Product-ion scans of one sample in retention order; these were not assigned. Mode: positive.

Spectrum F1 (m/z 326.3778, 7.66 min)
119.0508 [0.106], 133.0364 [0.078], 138.1215 [0.080], 184.2042 [0.171], 186.2200 [0.430],
187.2237 [0.208], 222.9862 [0.082], 233.1719 [0.111], 253.1270 [0.080], 262.0665 [0.091],
266.2796 [0.093], 284.1548 [0.087], 302.1164 [0.113], 326.3749 [1.000]

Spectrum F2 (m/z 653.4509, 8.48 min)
108.8446 [0.091], 223.0308 [0.098], 223.1436 [0.088], 249.1765 [0.088], 251.0754 [0.125],
262.1760 [0.088], 300.8945 [0.103], 320.1730 [0.098], 325.0144 [0.088], 338.0149 [0.094],
349.2105 [1.000], 349.2612 [0.125], 350.2127 [0.294], 635.4136 [0.105]

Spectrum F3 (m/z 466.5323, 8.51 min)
104.0085 [0.129], 111.1169 [0.123], 135.1149 [0.113], 149.0943 [0.104], 159.0593 [0.113],
177.9856 [0.106], 184.0486 [0.158], 184.9558 [0.129], 257.0830 [0.144], 318.1344 [0.135],
325.2186 [0.108], 327.1610 [0.112], 423.1970 [0.123], 466.5317 [1.000]

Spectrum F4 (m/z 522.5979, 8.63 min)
93.0716 [0.108], 104.1097 [0.114], 109.1042 [0.106], 129.1064 [0.116], 135.1152 [0.112],
167.0370 [0.123], 176.0499 [0.129], 184.0705 [0.140], 210.2377 [0.138], 312.2940 [0.114],
316.1066 [0.121], 348.3747 [0.166], 349.3610 [0.131], 522.5919 [1.000]

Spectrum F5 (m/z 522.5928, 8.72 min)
99.1194 [0.186], 104.0052 [0.149], 104.1045 [0.127], 138.0515 [0.125], 140.0675 [0.118],
184.0764 [0.191], 235.1187 [0.138], 242.2776 [0.132], 265.2525 [0.127], 339.2806 [0.158],
348.3578 [0.248], 443.3095 [0.145], 485.2366 [0.118], 522.5945 [1.000]

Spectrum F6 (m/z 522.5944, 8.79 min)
75.9590 [0.094], 85.0994 [0.123], 125.0015 [0.107], 177.8533 [0.091], 184.0748 [0.121],
227.1976 [0.102], 247.2351 [0.096], 265.2544 [0.091], 270.3176 [0.096], 271.3121 [0.103],
348.3706 [0.111], 381.3284 [0.100], 520.2432 [0.094], 522.5959 [1.000]

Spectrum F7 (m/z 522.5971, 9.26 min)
90.9741 [0.055], 117.0964 [0.049], 150.1428 [0.050], 176.0633 [0.050], 179.1417 [0.068],
184.0707 [0.059], 270.3142 [0.140], 271.3164 [0.055], 291.2668 [0.064], 311.0836 [0.054],
315.0970 [0.063], 341.2984 [0.053], 350.3778 [0.121], 522.5955 [1.000]

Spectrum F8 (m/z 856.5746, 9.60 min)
86.0931 [0.193], 133.0825 [0.171], 184.0722 [0.433], 186.0743 [0.212], 305.9823 [0.287],
306.9751 [0.435], 339.3030 [0.168], 616.4265 [0.193], 673.5574 [0.193], 796.5073 [0.237],
801.5347 [0.190], 853.5623 [0.336], 854.7430 [0.226], 856.5724 [1.000]

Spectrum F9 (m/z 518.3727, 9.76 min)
108.8633 [0.206], 113.0615 [0.243], 126.0928 [0.230], 242.0889 [0.210], 273.1025 [0.222],
305.1353 [0.214], 337.1018 [0.247], 361.1903 [1.000], 389.2331 [0.214], 417.2541 [0.206],
417.7513 [0.247], 418.2570 [0.251], 474.3249 [0.214], 475.3255 [0.230]

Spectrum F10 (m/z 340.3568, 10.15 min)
88.0787 [0.316], 133.0710 [0.109], 148.0647 [0.138], 172.0870 [0.119], 173.1186 [0.152],
180.9793 [0.131], 184.8885 [0.112], 214.0945 [0.226], 216.0886 [0.107], 238.1003 [0.121],
254.7588 [0.150], 268.3081 [0.114], 284.2893 [0.128], 340.3542 [1.000]

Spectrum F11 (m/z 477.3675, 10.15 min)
110.0989 [0.825], 134.9973 [0.762], 176.0642 [0.793], 213.0080 [0.810], 216.9193 [0.730],
228.2603 [0.841], 253.1653 [0.841], 314.9730 [1.000], 321.1666 [0.873], 339.2847 [0.952],
421.2330 [0.905], 472.8200 [1.000], 475.2650 [0.952], 475.4084 [0.778]

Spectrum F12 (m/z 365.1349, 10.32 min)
90.0624 [0.870], 90.9798 [0.740], 124.0898 [0.688], 136.0898 [0.805], 162.0482 [0.792],
162.0773 [1.000], 191.0314 [0.701], 195.1194 [0.636], 198.8693 [0.792], 209.0807 [0.714],
227.1169 [0.766], 280.1585 [0.662], 345.1689 [0.649], 363.1657 [0.662]

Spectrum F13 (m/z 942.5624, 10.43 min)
147.0095 [0.123], 285.0102 [0.134], 337.1093 [0.139], 548.4735 [0.151], 756.5458 [0.134],
775.5314 [0.139], 777.5349 [0.136], 806.5583 [0.151], 808.5663 [0.128], 884.6051 [1.000],
885.6177 [0.453], 885.7338 [0.134], 890.2833 [0.134], 942.5685 [0.252]

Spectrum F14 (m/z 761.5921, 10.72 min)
81.0701 [0.092], 86.1001 [0.084], 107.0974 [0.109], 125.0017 [0.120], 125.0173 [0.082],
173.2131 [0.082], 184.0736 [1.000], 186.0787 [0.131], 233.0435 [0.082], 253.0867 [0.084],
346.7443 [0.090], 575.5083 [0.094], 577.5040 [0.090], 698.4698 [0.085]

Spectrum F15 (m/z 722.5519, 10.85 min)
134.0175 [0.094], 164.0091 [0.103], 176.9928 [0.102], 184.0728 [0.217], 185.0724 [0.142],
199.0682 [0.100], 226.9562 [0.158], 233.0235 [0.097], 243.2319 [0.096], 301.1606 [0.109],
337.2702 [0.100], 342.8679 [0.097], 400.9370 [0.099], 722.5550 [1.000]

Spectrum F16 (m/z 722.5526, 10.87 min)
87.0471 [0.050], 95.0917 [0.049], 97.1012 [0.048], 164.0094 [0.084], 173.9854 [0.052],
190.0900 [0.050], 242.8443 [0.070], 256.8284 [0.047], 289.9548 [0.057], 333.9015 [0.059],
372.8321 [0.051], 412.8498 [0.053], 561.5159 [0.060], 722.5551 [1.000]

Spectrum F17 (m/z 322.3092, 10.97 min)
94.0733 [0.096], 110.0583 [0.238], 154.8506 [0.116], 174.1006 [0.094], 184.8844 [0.094],
191.0974 [0.084], 239.0980 [0.108], 241.7828 [0.118], 243.1199 [0.098], 250.2037 [0.108],
280.0083 [0.092], 319.1636 [0.098], 320.1725 [0.126], 322.3095 [1.000]

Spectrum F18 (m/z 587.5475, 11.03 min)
90.9798 [0.088], 120.0054 [0.085], 134.0224 [0.095], 148.0118 [0.102], 176.0687 [0.127],
206.9851 [0.111], 244.8907 [0.110], 264.8553 [0.088], 270.0927 [0.091], 304.2635 [0.118],
347.0406 [0.086], 391.1546 [0.099], 571.4912 [0.092], 587.5504 [1.000]

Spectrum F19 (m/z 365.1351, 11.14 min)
90.9766 [0.952], 112.0767 [1.000], 147.0963 [0.566], 155.0536 [0.614], 162.0493 [0.879],
178.0335 [0.650], 184.1702 [0.759], 190.0543 [0.554], 226.9579 [0.663], 268.0605 [0.675],
280.1882 [0.747], 327.1901 [0.554], 348.4261 [0.614], 363.1994 [0.663]

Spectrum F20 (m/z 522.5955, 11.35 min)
87.9767 [0.080], 95.0863 [0.098], 158.9626 [0.230], 190.0186 [0.108], 207.1160 [0.083],
211.0944 [0.093], 240.8472 [0.081], 252.8662 [0.088], 268.3067 [0.121], 270.3113 [0.112],
303.1852 [0.088], 326.3456 [0.118], 510.2212 [0.083], 522.5922 [1.000]

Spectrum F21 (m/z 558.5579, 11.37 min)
87.0432 [0.126], 142.9145 [0.107], 166.0466 [0.121], 177.0297 [0.126], 196.8669 [0.106],
216.9245 [0.126], 226.9503 [0.171], 288.9740 [0.107], 296.8911 [0.124], 298.0207 [0.114],
316.9729 [0.106], 323.1503 [0.122], 353.8348 [0.116], 558.5576 [1.000]

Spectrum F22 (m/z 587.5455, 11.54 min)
90.9851 [0.116], 104.0071 [0.116], 158.9666 [0.115], 177.1273 [0.116], 205.1038 [0.140],
207.8947 [0.134], 218.9173 [0.120], 226.9575 [0.122], 265.9099 [0.122], 284.9864 [0.115],
300.8047 [0.181], 324.9032 [0.116], 338.8961 [0.116], 587.5440 [1.000]

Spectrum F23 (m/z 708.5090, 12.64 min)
158.9664 [0.147], 238.0506 [0.089], 495.2617 [0.351], 496.2650 [0.309], 497.2715 [0.142],
551.3243 [1.000], 552.3253 [0.449], 607.3875 [0.876], 607.4540 [0.097], 608.3857 [0.487],
663.4482 [0.748], 664.4556 [0.390], 665.4515 [0.142], 708.5119 [0.101]

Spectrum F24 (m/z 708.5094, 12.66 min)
439.2057 [0.153], 495.2639 [0.668], 496.2679 [0.398], 551.3250 [0.993], 552.3290 [0.384],
553.3323 [0.171], 607.3862 [1.000], 608.3940 [0.372], 609.3982 [0.169], 643.5330 [0.058],
663.4514 [0.562], 664.4559 [0.591], 665.4623 [0.084], 708.5059 [0.158]

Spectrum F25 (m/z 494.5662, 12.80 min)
80.9360 [0.025], 85.1024 [0.038], 90.9777 [0.037], 123.0846 [0.025], 128.8743 [0.021],
135.0001 [0.023], 162.9957 [0.033], 176.0626 [0.020], 191.0154 [0.021], 235.1472 [0.023],
242.2870 [0.053], 243.2822 [0.022], 270.3197 [0.030], 494.5661 [1.000]

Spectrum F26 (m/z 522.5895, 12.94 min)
158.9591 [0.105], 160.0285 [0.075], 161.9632 [0.075], 162.0476 [0.080], 191.0146 [0.086],
226.9471 [0.076], 252.8709 [0.075], 270.3165 [0.113], 279.0677 [0.075], 282.3170 [0.100],
302.1856 [0.071], 519.2628 [0.082], 520.5806 [0.132], 522.5920 [1.000]

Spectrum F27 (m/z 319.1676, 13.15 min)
80.0531 [0.185], 85.0503 [0.155], 107.0605 [0.333], 123.0823 [0.139], 129.0050 [0.144],
206.9651 [0.155], 213.1096 [0.639], 214.1444 [0.146], 236.1126 [0.285], 237.1172 [0.256],
238.1037 [0.173], 263.1144 [0.160], 278.1392 [0.237], 319.1686 [1.000]

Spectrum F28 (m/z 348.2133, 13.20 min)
66.9402 [0.126], 83.0596 [0.134], 93.0696 [0.156], 148.0883 [0.657], 149.0910 [0.140],
165.1139 [0.484], 185.0724 [0.146], 189.1142 [0.276], 191.0928 [0.222], 206.1372 [0.791],
207.1209 [0.285], 207.1411 [0.268], 230.1403 [1.000], 248.1469 [0.382]

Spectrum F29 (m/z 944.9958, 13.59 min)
120.0814 [0.396], 125.0304 [0.391], 168.0430 [0.259], 212.9732 [0.320], 217.0979 [0.279],
284.1855 [0.259], 359.1647 [0.289], 395.1585 [0.254], 427.2519 [0.300], 750.7205 [0.279],
757.6263 [0.310], 815.1404 [0.254], 890.6339 [0.259], 944.9985 [1.000]

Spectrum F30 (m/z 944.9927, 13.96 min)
234.1233 [0.643], 288.8997 [0.653], 570.8153 [0.521], 604.9217 [0.796], 628.8221 [0.388],
636.7178 [0.500], 655.5602 [0.439], 715.0909 [0.694], 715.8725 [0.510], 734.7062 [0.459],
748.5649 [0.490], 751.5963 [0.459], 773.7484 [0.541], 944.9980 [1.000]

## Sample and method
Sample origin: Homo sapiens
Instrument: maXis
This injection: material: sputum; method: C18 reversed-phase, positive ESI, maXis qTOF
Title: Cross Sectional CF Sputum Samples
Keywords: cystic fibrosis, sputum
